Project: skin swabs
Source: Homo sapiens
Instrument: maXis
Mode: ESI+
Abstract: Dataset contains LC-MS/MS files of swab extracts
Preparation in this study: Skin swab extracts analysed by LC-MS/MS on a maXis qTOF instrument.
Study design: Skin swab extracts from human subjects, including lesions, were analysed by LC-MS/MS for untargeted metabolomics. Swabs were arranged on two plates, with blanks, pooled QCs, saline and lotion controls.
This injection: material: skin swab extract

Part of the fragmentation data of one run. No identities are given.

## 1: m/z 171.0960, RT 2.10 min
(144.104, 335)
(171.098, 999)

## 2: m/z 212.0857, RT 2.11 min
(94.062, 203)
(131.929, 98)
(137.029, 224)
(143.995, 150)
(167.013, 137)
(193.098, 129)
(212.088, 999)

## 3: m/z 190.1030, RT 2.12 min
(118.084, 63)
(125.027, 22)
(144.101, 999)
(145.077, 26)
(145.105, 82)
(162.056, 23)
(163.059, 23)
(172.095, 215)
(173.100, 44)

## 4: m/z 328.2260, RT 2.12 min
(113.068, 25)
(115.039, 50)
(133.088, 77)
(167.070, 31)
(174.961, 30)
(177.114, 69)
(207.083, 26)
(234.078, 41)
(239.156, 57)
(255.128, 32)
(282.191, 37)
(283.176, 999)
(284.181, 101)
(285.083, 41)
(291.140, 32)
(310.194, 41)
(311.132, 30)
(324.120, 30)
(326.172, 25)

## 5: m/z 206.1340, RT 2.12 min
(99.042, 54)
(102.055, 222)
(186.954, 42)
(188.062, 58)
(188.126, 203)
(190.107, 82)
(206.138, 999)

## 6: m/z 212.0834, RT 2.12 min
(87.102, 694)
(120.080, 152)
(121.016, 999)
(124.965, 440)
(125.989, 576)
(166.089, 762)
(167.107, 474)
(197.067, 779)

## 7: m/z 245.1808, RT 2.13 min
(86.097, 575)
(104.033, 500)
(123.082, 316)
(137.131, 297)
(163.038, 627)
(191.066, 476)
(199.175, 363)
(226.215, 330)
(245.183, 999)

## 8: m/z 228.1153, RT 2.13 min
(144.090, 116)
(164.921, 85)
(175.117, 125)
(202.062, 82)
(228.119, 999)

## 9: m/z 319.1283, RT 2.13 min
(146.039, 285)
(152.068, 183)
(171.101, 999)
(188.068, 459)
(189.074, 474)
(198.116, 387)
(206.097, 219)
(209.147, 199)
(228.176, 337)
(234.998, 296)
(258.133, 479)
(261.125, 408)
(265.184, 265)
(267.100, 367)
(274.081, 280)
(274.114, 795)
(277.083, 296)
(301.135, 444)
(302.108, 347)
(317.199, 403)

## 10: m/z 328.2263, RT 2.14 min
(89.054, 23)
(120.079, 22)
(133.086, 27)
(177.115, 26)
(221.149, 25)
(239.146, 50)
(282.201, 24)
(283.174, 999)
(284.181, 141)
(285.181, 29)
(310.174, 41)

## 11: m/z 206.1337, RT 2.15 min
(76.074, 332)
(102.061, 335)
(143.102, 76)
(170.117, 999)
(188.074, 124)
(188.126, 757)

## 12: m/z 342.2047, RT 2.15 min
(103.043, 312)
(117.088, 202)
(128.078, 218)
(134.088, 319)
(136.075, 157)
(191.099, 119)
(192.095, 164)
(195.119, 132)
(197.093, 193)
(222.989, 180)
(229.160, 121)
(272.070, 144)
(276.977, 162)
(279.152, 159)
(295.195, 310)
(297.153, 999)
(298.145, 186)
(300.261, 123)
(301.979, 105)
(307.067, 211)
(310.187, 126)
(340.201, 97)

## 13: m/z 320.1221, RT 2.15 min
(136.073, 472)
(143.069, 347)
(171.096, 618)
(188.074, 278)
(189.120, 569)
(246.092, 375)
(261.131, 999)
(272.036, 465)
(274.113, 153)
(294.141, 673)
(303.134, 437)
(303.168, 611)
(318.227, 395)

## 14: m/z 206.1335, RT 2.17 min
(126.086, 130)
(145.929, 240)
(163.038, 220)
(164.067, 200)
(164.124, 200)
(165.091, 243)
(170.119, 508)
(175.108, 186)
(188.128, 999)
(189.129, 251)
(195.007, 330)

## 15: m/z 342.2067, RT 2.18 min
(86.096, 111)
(112.075, 120)
(129.105, 75)
(133.087, 115)
(157.804, 71)
(212.098, 86)
(229.124, 91)
(235.114, 86)
(251.150, 70)
(279.143, 96)
(279.985, 59)
(281.133, 127)
(297.156, 999)
(298.155, 226)
(301.119, 78)
(320.820, 50)
(324.209, 139)
(326.153, 92)
(327.200, 349)
(328.212, 46)
(329.091, 32)
(329.870, 58)
(340.017, 36)
(340.214, 83)
(340.232, 80)

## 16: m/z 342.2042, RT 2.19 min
(86.053, 140)
(103.035, 138)
(130.044, 116)
(133.104, 117)
(160.989, 151)
(177.119, 193)
(186.125, 121)
(188.119, 140)
(193.099, 123)
(195.117, 60)
(201.124, 95)
(232.086, 156)
(235.116, 219)
(269.155, 98)
(272.990, 91)
(279.991, 93)
(283.109, 114)
(295.830, 67)
(297.153, 999)
(297.850, 105)
(298.032, 128)
(298.155, 322)
(299.171, 147)
(302.154, 86)
(324.198, 179)
(325.191, 156)
(327.198, 780)
(340.156, 74)

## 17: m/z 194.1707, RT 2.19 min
(162.998, 999)

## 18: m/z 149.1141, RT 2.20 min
(91.053, 999)
(119.081, 104)
(122.018, 791)
(126.969, 622)
(130.009, 810)
(132.005, 471)
(149.117, 566)

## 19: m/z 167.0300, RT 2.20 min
(105.033, 259)
(125.985, 357)
(141.018, 85)
(149.024, 254)
(149.117, 999)

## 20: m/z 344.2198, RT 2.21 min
(89.060, 118)
(104.041, 23)
(133.084, 186)
(140.069, 29)
(177.113, 91)
(186.137, 21)
(207.108, 23)
(214.118, 35)
(239.146, 24)
(283.183, 36)
(297.157, 35)
(303.200, 22)
(327.201, 999)
(327.348, 20)
(328.204, 134)
(329.216, 33)
(342.215, 33)

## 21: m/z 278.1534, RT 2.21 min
(102.053, 23)
(117.067, 32)
(149.028, 39)
(156.083, 35)
(170.116, 52)
(173.997, 43)
(187.111, 25)
(188.127, 999)
(189.133, 170)
(206.133, 36)
(225.141, 35)
(231.107, 38)
(233.132, 35)
(244.124, 52)
(248.206, 26)
(259.062, 32)

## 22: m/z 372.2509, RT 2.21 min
(89.057, 67)
(120.082, 76)
(129.107, 82)
(136.065, 76)
(213.131, 96)
(248.149, 99)
(278.145, 66)
(283.178, 60)
(315.226, 48)
(324.199, 141)
(327.200, 999)
(327.293, 48)
(328.199, 98)
(328.224, 62)
(329.685, 32)
(336.192, 38)
(337.790, 29)
(339.205, 74)
(341.279, 93)
(354.205, 133)
(357.201, 81)
(363.053, 62)
(363.657, 51)
(370.209, 153)

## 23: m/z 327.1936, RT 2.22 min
(89.059, 231)
(103.039, 155)
(110.087, 117)
(131.068, 154)
(133.086, 999)
(134.084, 116)
(155.089, 90)
(163.099, 89)
(165.056, 116)
(168.070, 108)
(170.085, 131)
(177.114, 211)
(183.144, 87)
(194.981, 92)
(211.105, 92)
(221.137, 206)
(233.126, 155)
(234.106, 97)
(249.103, 101)
(265.129, 97)
(280.167, 168)
(283.177, 363)
(285.279, 84)
(309.205, 108)
(309.228, 114)
(310.191, 163)
(311.190, 70)
(312.143, 250)

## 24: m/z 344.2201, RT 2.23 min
(89.061, 48)
(133.085, 140)
(177.111, 74)
(327.201, 999)
(328.205, 125)

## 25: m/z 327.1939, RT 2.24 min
(89.058, 491)
(116.067, 170)
(120.081, 491)
(132.103, 119)
(133.085, 999)
(133.999, 48)
(134.092, 394)
(177.113, 783)
(189.120, 85)
(195.123, 131)
(214.015, 129)
(221.141, 554)
(239.150, 228)
(265.164, 270)
(283.180, 195)
(285.281, 63)
(286.147, 92)

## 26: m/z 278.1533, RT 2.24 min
(86.052, 40)
(102.053, 34)
(116.070, 29)
(148.105, 29)
(188.128, 999)
(189.129, 106)
(233.153, 29)
(243.024, 20)
(259.118, 24)

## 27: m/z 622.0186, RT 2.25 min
(83.047, 582)
(101.047, 807)
(154.049, 628)
(167.101, 609)
(183.953, 456)
(208.109, 523)
(227.924, 563)
(229.147, 926)
(234.110, 648)
(248.989, 463)
(257.116, 523)
(290.092, 675)
(292.178, 496)
(293.197, 900)
(308.177, 543)
(311.130, 536)
(340.140, 622)
(344.159, 529)
(363.210, 516)
(395.218, 582)
(411.209, 741)
(476.004, 476)
(540.001, 999)
(547.812, 827)
(573.219, 496)
(595.282, 688)
(603.422, 602)
(618.809, 483)

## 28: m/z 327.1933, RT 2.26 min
(89.059, 658)
(133.087, 432)
(134.087, 165)
(177.111, 999)
(213.155, 112)
(221.136, 271)
(227.097, 165)
(238.247, 49)
(238.920, 95)
(239.147, 98)
(239.160, 112)
(265.161, 132)
(278.151, 34)
(283.170, 36)
(286.038, 68)
(301.340, 74)
(301.713, 174)
(308.283, 79)
(309.163, 74)
(313.267, 51)

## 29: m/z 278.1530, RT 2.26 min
(110.072, 32)
(116.074, 48)
(131.067, 54)
(170.122, 64)
(188.129, 999)
(189.130, 131)
(234.138, 49)

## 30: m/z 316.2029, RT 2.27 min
(102.090, 455)
(115.038, 122)
(130.083, 79)
(159.112, 161)
(169.093, 112)
(169.140, 150)
(170.077, 140)
(172.061, 155)
(187.105, 466)
(188.128, 999)
(197.078, 208)
(198.094, 155)
(201.117, 251)
(206.136, 138)
(228.214, 133)
(255.116, 148)
(272.163, 221)
(279.088, 243)
(299.162, 503)
(314.141, 163)
(314.182, 101)

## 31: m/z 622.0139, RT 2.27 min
(83.050, 607)
(101.059, 631)
(106.058, 646)
(107.084, 999)
(125.063, 807)
(131.087, 661)
(150.099, 661)
(157.097, 699)
(185.095, 584)
(197.123, 938)
(249.138, 776)
(259.095, 730)
(261.145, 899)
(275.135, 784)
(279.203, 853)
(298.672, 615)
(331.181, 661)
(336.703, 922)
(344.193, 631)
(378.734, 753)
(393.979, 692)
(460.216, 623)
(468.208, 638)
(512.761, 692)
(539.180, 638)
(543.263, 699)
(583.321, 631)
(615.544, 823)

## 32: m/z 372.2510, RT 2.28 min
(130.048, 24)
(133.087, 190)
(160.112, 22)
(177.112, 33)
(198.153, 30)
(221.139, 30)
(227.126, 22)
(251.149, 39)
(283.174, 60)
(327.152, 24)
(327.202, 999)
(328.207, 182)
(330.260, 26)
(337.211, 40)
(354.212, 76)
(355.203, 30)
(357.218, 53)
(370.180, 29)

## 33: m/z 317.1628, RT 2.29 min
(86.099, 90)
(102.051, 235)
(108.074, 128)
(118.086, 131)
(132.028, 126)
(132.100, 115)
(160.113, 118)
(169.097, 121)
(169.116, 73)
(170.083, 150)
(175.068, 105)
(187.108, 433)
(188.092, 100)
(188.126, 369)
(189.136, 123)
(201.125, 134)
(202.121, 122)
(205.120, 96)
(206.144, 241)
(232.130, 138)
(256.117, 83)
(263.154, 70)
(271.179, 77)
(281.151, 139)
(297.758, 73)
(299.158, 999)
(300.161, 121)
(301.213, 97)

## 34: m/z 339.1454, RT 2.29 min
(120.070, 569)
(165.051, 589)
(183.114, 326)
(210.105, 999)
(235.055, 160)
(252.140, 429)
(276.130, 410)
(318.170, 301)
(321.183, 480)
(325.211, 358)
(337.105, 179)

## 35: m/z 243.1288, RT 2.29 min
(85.049, 141)
(86.096, 193)
(129.067, 235)
(132.104, 262)
(147.078, 212)
(160.954, 166)
(165.095, 154)
(169.085, 81)
(171.114, 195)
(188.990, 35)
(197.069, 110)
(197.128, 999)
(197.154, 182)
(220.177, 30)
(225.120, 306)
(225.178, 166)
(227.132, 99)

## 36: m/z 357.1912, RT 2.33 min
(114.094, 292)
(115.087, 177)
(118.081, 108)
(119.074, 276)
(133.085, 67)
(147.067, 244)
(156.069, 175)
(177.110, 115)
(207.048, 228)
(227.133, 129)
(255.134, 219)
(283.125, 428)
(283.808, 74)
(296.094, 180)
(312.139, 101)
(323.176, 244)
(327.196, 292)
(339.198, 168)
(341.180, 999)
(342.180, 281)
(355.179, 120)

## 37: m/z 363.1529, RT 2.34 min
(111.065, 815)
(176.103, 747)
(189.130, 586)
(207.059, 873)
(258.154, 712)
(266.131, 884)
(271.220, 758)
(283.296, 172)
(286.140, 850)
(303.137, 459)
(305.153, 999)
(313.025, 965)
(316.230, 758)
(327.205, 792)
(345.152, 677)
(346.218, 459)

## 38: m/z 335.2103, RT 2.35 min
(75.092, 233)
(76.095, 21)
(130.086, 20)
(131.073, 29)
(144.106, 20)
(170.115, 35)
(171.120, 31)
(187.143, 416)
(188.127, 332)
(189.129, 92)
(201.118, 23)
(205.155, 999)
(206.161, 105)
(263.142, 23)
(299.191, 45)
(317.208, 363)
(317.322, 49)
(318.179, 20)
(318.213, 49)
(319.165, 24)

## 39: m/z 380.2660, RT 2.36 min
(75.090, 145)
(106.051, 111)
(120.080, 77)
(136.071, 77)
(144.063, 107)
(187.145, 427)
(197.118, 22)
(205.153, 362)
(231.133, 54)
(240.145, 58)
(250.090, 54)
(250.954, 72)
(257.096, 63)
(263.133, 163)
(272.169, 70)
(286.086, 132)
(299.201, 142)
(300.978, 26)
(317.205, 123)
(317.230, 79)
(318.213, 65)
(335.217, 999)
(336.217, 292)
(344.198, 54)
(348.204, 86)
(363.184, 80)
(378.207, 37)

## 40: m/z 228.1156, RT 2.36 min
(184.985, 118)
(186.952, 118)
(187.042, 145)
(219.149, 150)
(228.118, 999)

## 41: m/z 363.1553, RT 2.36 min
(133.085, 190)
(136.085, 177)
(176.060, 124)
(187.140, 141)
(208.104, 168)
(228.941, 170)
(261.157, 95)
(262.126, 150)
(278.115, 137)
(305.155, 999)
(306.155, 88)
(314.753, 40)
(343.134, 108)
(345.186, 210)
(347.139, 150)
(348.169, 124)
(361.194, 164)

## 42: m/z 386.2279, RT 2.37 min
(174.110, 163)
(178.113, 145)
(184.172, 152)
(191.095, 154)
(207.171, 76)
(208.119, 196)
(221.142, 192)
(283.185, 109)
(288.026, 109)
(296.159, 149)
(314.198, 158)
(325.229, 194)
(341.185, 999)
(342.182, 187)
(343.201, 174)
(344.113, 27)
(345.169, 74)
(363.217, 111)
(367.260, 94)
(368.226, 236)
(368.285, 161)
(377.985, 323)
(378.688, 192)
(384.317, 114)

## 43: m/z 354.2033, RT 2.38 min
(132.102, 690)
(162.112, 593)
(163.037, 512)
(217.108, 447)
(231.116, 560)
(235.153, 999)
(245.127, 569)
(247.129, 496)
(260.147, 893)
(275.195, 577)
(279.136, 398)
(300.036, 374)
(309.150, 106)
(318.151, 406)
(321.156, 374)
(342.138, 439)

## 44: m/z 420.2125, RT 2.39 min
(101.069, 222)
(130.046, 263)
(132.106, 219)
(159.087, 153)
(184.095, 247)
(189.123, 219)
(191.036, 115)
(206.129, 267)
(211.109, 168)
(216.135, 178)
(226.112, 120)
(239.091, 66)
(257.164, 56)
(257.184, 43)
(265.156, 176)
(287.169, 161)
(317.168, 107)
(336.155, 194)
(344.118, 319)
(357.206, 110)
(377.212, 273)
(384.172, 245)
(401.240, 999)
(402.239, 201)
(403.244, 178)

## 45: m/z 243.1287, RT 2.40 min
(84.048, 169)
(86.096, 171)
(129.064, 147)
(132.101, 999)
(197.126, 656)
(198.139, 220)
(201.188, 198)
(225.129, 331)
(226.125, 232)

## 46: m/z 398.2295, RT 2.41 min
(88.036, 147)
(150.111, 205)
(160.102, 605)
(173.127, 275)
(176.130, 162)
(204.120, 999)
(205.118, 309)
(214.167, 184)
(228.092, 139)
(239.085, 147)
(248.152, 890)
(248.224, 181)
(249.147, 139)
(264.182, 275)
(270.132, 157)
(292.177, 360)
(292.215, 184)
(309.153, 181)
(310.178, 192)
(320.683, 226)
(340.212, 232)
(345.238, 136)
(355.205, 144)
(370.239, 352)
(371.237, 133)
(375.024, 192)
(381.234, 325)
(396.218, 314)

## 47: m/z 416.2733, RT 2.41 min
(131.070, 33)
(133.088, 180)
(157.083, 43)
(176.106, 37)
(177.111, 82)
(204.121, 236)
(205.132, 69)
(226.142, 47)
(227.095, 40)
(228.133, 34)
(248.111, 39)
(248.146, 38)
(264.180, 53)
(269.155, 33)
(270.133, 67)
(292.173, 40)
(327.203, 48)
(351.036, 37)
(370.241, 41)
(371.228, 999)
(372.233, 118)
(380.220, 52)
(380.255, 38)
(381.233, 53)
(398.238, 609)
(398.292, 44)
(399.240, 166)
(401.242, 71)

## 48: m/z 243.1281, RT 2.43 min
(84.032, 54)
(86.095, 196)
(113.069, 33)
(132.102, 707)
(178.980, 43)
(183.176, 59)
(197.128, 999)
(199.129, 49)
(241.159, 28)

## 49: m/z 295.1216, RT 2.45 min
(88.037, 62)
(119.074, 33)
(120.080, 412)
(121.084, 35)
(130.066, 60)
(131.082, 27)
(163.078, 29)
(175.086, 236)
(180.102, 999)
(181.106, 175)
(188.133, 43)
(190.086, 57)
(200.071, 317)
(201.076, 32)
(217.096, 57)
(218.086, 48)
(235.108, 914)
(236.113, 98)
(245.092, 142)
(248.150, 68)
(249.122, 44)
(249.150, 38)
(260.092, 316)
(261.094, 106)
(263.070, 25)
(263.102, 168)
(277.118, 431)
(278.119, 65)

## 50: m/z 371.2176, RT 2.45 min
(89.060, 473)
(130.096, 75)
(133.086, 999)
(134.090, 131)
(137.078, 53)
(165.100, 52)
(177.112, 682)
(178.111, 93)
(183.146, 55)
(187.106, 53)
(195.119, 64)
(221.135, 177)
(221.159, 44)
(222.139, 100)
(237.090, 56)
(239.145, 60)
(241.149, 55)
(246.139, 73)
(251.133, 63)
(253.130, 52)
(257.994, 68)
(265.161, 116)
(283.172, 177)
(323.185, 45)
(327.200, 212)
(327.280, 47)
(351.686, 71)
(353.212, 106)

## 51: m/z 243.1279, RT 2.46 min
(86.100, 151)
(130.996, 220)
(132.099, 999)
(170.998, 194)
(185.004, 157)
(197.130, 581)
(208.089, 54)
(212.082, 146)
